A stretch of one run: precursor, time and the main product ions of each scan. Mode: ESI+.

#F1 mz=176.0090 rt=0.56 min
above 20% of base peak: m/z 86.0044; 86.9937; 95.0086; 104.0144; 116.0065
5-20%: m/z 74.9707; 77.0001; 86.0901; 87.9298; 96.0002; 101.9695; 106.0204; 118.9965; 119.9935; 129.0078; 146.0126
below 5%: m/z 108.0055; 111.0115

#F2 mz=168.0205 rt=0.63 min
above 20% of base peak: m/z 100.0009; 101.9969; 108.0143; 109.0056
5-20%: m/z 78.0138; 78.9995; 87.0185; 87.9660; 91.9983; 99.0084; 101.0072; 103.9690; 111.0044; 120.9800; 131.0073; 139.9923; 141.0077; 155.0267

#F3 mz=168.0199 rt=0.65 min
above 20% of base peak: m/z 87.0200; 92.9826; 100.9982; 101.9983; 108.0164; 109.0111; 129.0119; 138.0169
5-20%: m/z 83.9860; 92.0347; 99.9850; 100.0062; 102.9970; 111.9969; 120.0083; 120.9811; 133.9866; 152.9908

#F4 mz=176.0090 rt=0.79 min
above 20% of base peak: m/z 86.0039; 95.0088; 104.0139; 116.0062; 146.0083
5-20%: m/z 76.9995; 80.0705; 85.9881; 86.9934; 96.0068; 103.9078; 125.0141
below 5%: m/z 79.0150; 86.0248; 87.9983; 95.0498; 104.0642; 107.0006

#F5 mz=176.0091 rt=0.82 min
above 20% of base peak: m/z 86.0032; 95.0096; 104.0145; 116.0056
5-20%: m/z 76.9992; 81.9963; 86.9918; 95.9974; 97.0025; 125.0107; 146.0075
below 5%: m/z 74.9744; 77.9905; 79.9138; 94.9441; 103.9867; 118.9960; 119.9999

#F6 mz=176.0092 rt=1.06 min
above 20% of base peak: m/z 86.0028; 95.0092
5-20%: m/z 74.8921; 86.9949; 87.9955; 95.9955; 104.0142; 106.9994; 108.0079; 116.0036; 116.9990; 125.0113; 146.0086; 147.0070
below 5%: m/z 76.9985; 97.9934; 99.0033; 100.9806

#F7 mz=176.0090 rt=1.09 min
above 20% of base peak: m/z 86.0038; 95.0089; 104.0166; 116.0062; 125.0120
5-20%: m/z 76.9995; 86.9926; 95.9950; 107.9851; 147.0020
below 5%: m/z 96.1332; 103.9974; 117.9936; 118.0645; 125.0450; 138.9733

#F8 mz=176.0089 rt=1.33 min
above 20% of base peak: m/z 86.0026; 95.0091
5-20%: m/z 76.9984; 79.0236; 86.9931; 95.9983; 102.9518; 104.0159; 107.0010; 116.0061
below 5%: m/z 94.9839; 100.9822; 102.0783; 117.0047; 118.9404

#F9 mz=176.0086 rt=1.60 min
above 20% of base peak: m/z 76.9964; 86.0026; 95.0092; 104.0135; 125.0101
5-20%: m/z 77.9882; 86.9967; 90.0040; 95.0944; 95.9990; 103.9256; 116.0052; 137.0038; 146.0077
below 5%: m/z 79.0196; 86.1123; 98.0722; 126.0078

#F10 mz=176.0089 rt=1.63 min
above 20% of base peak: m/z 86.0042; 95.0097; 104.0151
5-20%: m/z 95.9993; 116.0057; 125.0043
below 5%: m/z 77.9882; 86.9907; 94.8843; 95.0562; 95.1043; 103.1154; 107.0003; 109.9808; 111.9943; 116.9940; 137.0012; 146.0078

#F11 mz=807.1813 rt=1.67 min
above 20% of base peak: m/z 297.0185; 309.0254; 311.0374; 323.0395; 341.0475; 365.0457; 389.0519; 407.0562; 411.0545; 425.0702; 437.0685; 467.0835; 485.0916; 531.0963
5-20%: m/z 347.0353; 419.0551; 438.0734; 449.0688

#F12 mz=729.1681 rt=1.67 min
above 20% of base peak: m/z 297.0211; 323.0363; 341.0478; 347.0357; 352.0445; 353.0599; 365.0431; 387.0502; 401.0486; 407.0593; 425.0693; 437.0735; 438.0759; 467.0809; 531.0986; 532.1010
5-20%: m/z 285.0210; 309.0232

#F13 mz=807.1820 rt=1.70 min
above 20% of base peak: m/z 311.0379; 323.0366; 341.0473; 352.0393; 365.0471; 407.0605; 425.0736; 437.0703; 467.0806; 503.1077; 531.0974
5-20%: m/z 297.0176; 347.0392; 387.0577; 389.0507; 438.0771; 449.0690; 453.0673

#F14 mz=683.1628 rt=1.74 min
above 20% of base peak: m/z 297.0201; 311.0434; 341.0461; 425.0716; 437.0692; 467.0822
5-20%: m/z 323.0378; 327.0353; 342.0504; 349.0671; 352.0461; 363.0237; 365.0467; 379.0624; 389.0444; 391.0696; 449.0789; 503.0989

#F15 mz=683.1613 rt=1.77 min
above 20% of base peak: m/z 285.0248; 297.0268; 323.0388; 341.0454; 365.0552; 407.0575; 425.0685; 437.0696; 438.0687
5-20%: m/z 329.0509; 333.0647; 347.0390; 352.0286; 363.0349; 367.0751; 391.0658; 467.0805; 503.0962

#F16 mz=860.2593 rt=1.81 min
above 20% of base peak: m/z 297.0214; 311.0383; 323.0350; 341.0490; 347.0369; 387.0513; 389.0479; 407.0561; 425.0725; 437.0724; 438.0725; 467.0796; 485.0937; 531.0934
5-20%: m/z 379.0591; 391.0657; 411.0547; 503.1013

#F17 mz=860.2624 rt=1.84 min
above 20% of base peak: m/z 297.0230; 323.0361; 341.0500; 351.0323; 365.0508; 407.0581; 437.0702; 438.0795; 467.0818; 503.1046; 531.0981
5-20%: m/z 309.0186; 349.0538; 389.0531; 425.0755; 449.0687; 468.0909; 485.0898

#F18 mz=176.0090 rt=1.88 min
above 20% of base peak: m/z 86.0036; 95.0085; 104.0151; 116.0053
5-20%: m/z 76.9980; 77.9879; 86.9926; 95.9960; 108.0155; 125.0105; 146.0081
below 5%: m/z 79.0232; 84.0459; 87.9983; 93.0614; 97.9980; 116.9971; 135.9513

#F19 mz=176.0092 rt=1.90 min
above 20% of base peak: m/z 95.0092; 104.0135; 116.0064
5-20%: m/z 86.0019; 95.9998; 106.9989; 118.9934; 146.0063
below 5%: m/z 76.9982; 77.9854; 86.0318; 89.9967; 97.0058; 99.0041; 108.9953; 109.9878; 116.1272; 136.9874

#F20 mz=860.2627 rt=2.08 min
above 20% of base peak: m/z 297.0228; 341.0481; 365.0480; 389.0438; 407.0529; 411.0492; 425.0715; 437.0710; 438.0744; 467.0800; 485.0924; 503.1017; 531.0941
5-20%: m/z 342.0486; 349.0514; 351.0365; 391.0625; 419.0557

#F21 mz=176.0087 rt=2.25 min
above 20% of base peak: m/z 86.0043; 95.0091; 104.0135; 116.0039
5-20%: m/z 77.0001; 86.9931; 97.0019; 106.9981; 125.0093; 146.0098
below 5%: m/z 77.9936; 83.0347; 84.8692; 96.0059; 109.1318; 117.0068; 120.9651; 152.9877

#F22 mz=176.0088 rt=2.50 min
above 20% of base peak: m/z 86.0045; 95.0097; 104.0134
5-20%: m/z 76.9976; 95.9993; 116.0057; 125.0108; 146.0096
below 5%: m/z 76.0462; 86.0422; 86.9945; 87.9951; 94.0032; 94.0257; 95.0723; 99.0086; 109.9914; 118.0009

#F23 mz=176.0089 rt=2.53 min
above 20% of base peak: m/z 86.0041; 95.0087; 104.0123; 116.0062
5-20%: m/z 76.9982; 97.0032; 107.0014; 107.9865; 108.0117; 125.0056; 136.9540; 146.0058
below 5%: m/z 106.0197; 118.0024; 118.9476; 126.0085; 152.9892; 171.0028

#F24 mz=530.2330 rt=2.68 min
above 20% of base peak: m/z 238.1235; 275.1089; 312.0914; 402.6729
5-20%: m/z 91.0557; 104.0495; 105.0337; 117.0700; 134.0985; 178.0150; 196.0291; 282.0808; 294.0815; 300.0908; 403.1725
below 5%: m/z 181.0170; 214.0411; 264.0683

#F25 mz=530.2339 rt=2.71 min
above 20% of base peak: m/z 238.1219; 275.1081; 312.0920; 402.6742
5-20%: m/z 91.0534; 104.0488; 105.0360; 117.0695; 134.0953; 196.0300; 214.0379; 256.1362; 264.0700; 282.0843; 294.0784; 300.0897; 403.1711
below 5%: m/z 118.0724

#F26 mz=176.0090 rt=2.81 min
above 20% of base peak: m/z 86.0032; 95.0090; 104.0149; 116.0059
5-20%: m/z 76.9839; 76.9976; 86.9956; 97.0036; 125.0097; 146.0062
below 5%: m/z 85.0603; 95.0722; 107.9890; 115.9138; 116.9932; 117.9982; 120.9700; 169.0709

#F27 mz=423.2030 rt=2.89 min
above 20% of base peak: m/z 120.0444; 132.0800; 147.0545; 278.1316
5-20%: m/z 92.0488; 120.0239; 126.0106; 130.0634; 145.0623; 148.0485; 159.0889; 188.0725; 202.0839; 220.0912; 260.1012; 261.1004; 306.1228
below 5%: m/z 241.1328

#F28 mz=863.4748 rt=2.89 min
above 20% of base peak: m/z 115.0851; 128.1062; 863.4807
5-20%: m/z 70.0642; 86.0946; 129.1123; 156.1033; 157.1054; 225.1708; 231.1024; 295.1798; 312.2113; 314.2082; 385.2757; 408.2650; 431.2941; 674.4072; 861.4879

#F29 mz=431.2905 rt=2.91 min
above 20% of base peak: m/z 166.0853; 399.2651; 431.2898
5-20%: m/z 119.0837; 131.0865; 140.1028; 173.1329; 201.1271; 309.2489; 381.2578; 382.2416
below 5%: m/z 163.0843; 181.1001; 227.1446; 233.1198; 336.2398; 340.2200; 364.2348

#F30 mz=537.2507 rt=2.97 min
above 20% of base peak: m/z 381.2080; 399.2169; 427.2119; 441.2285; 459.2386; 460.2451
5-20%: m/z 177.0917; 179.0704; 185.1318; 199.1456; 203.1047; 211.1489; 213.1622; 217.1207; 337.2139; 353.2112; 363.1913; 409.1987

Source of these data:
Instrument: Maxis II HD Bruker q-TOF
Material: N-(1-hydroxy-3-phenylpropan-2-yl)benzamide
Run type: standard
Dataset: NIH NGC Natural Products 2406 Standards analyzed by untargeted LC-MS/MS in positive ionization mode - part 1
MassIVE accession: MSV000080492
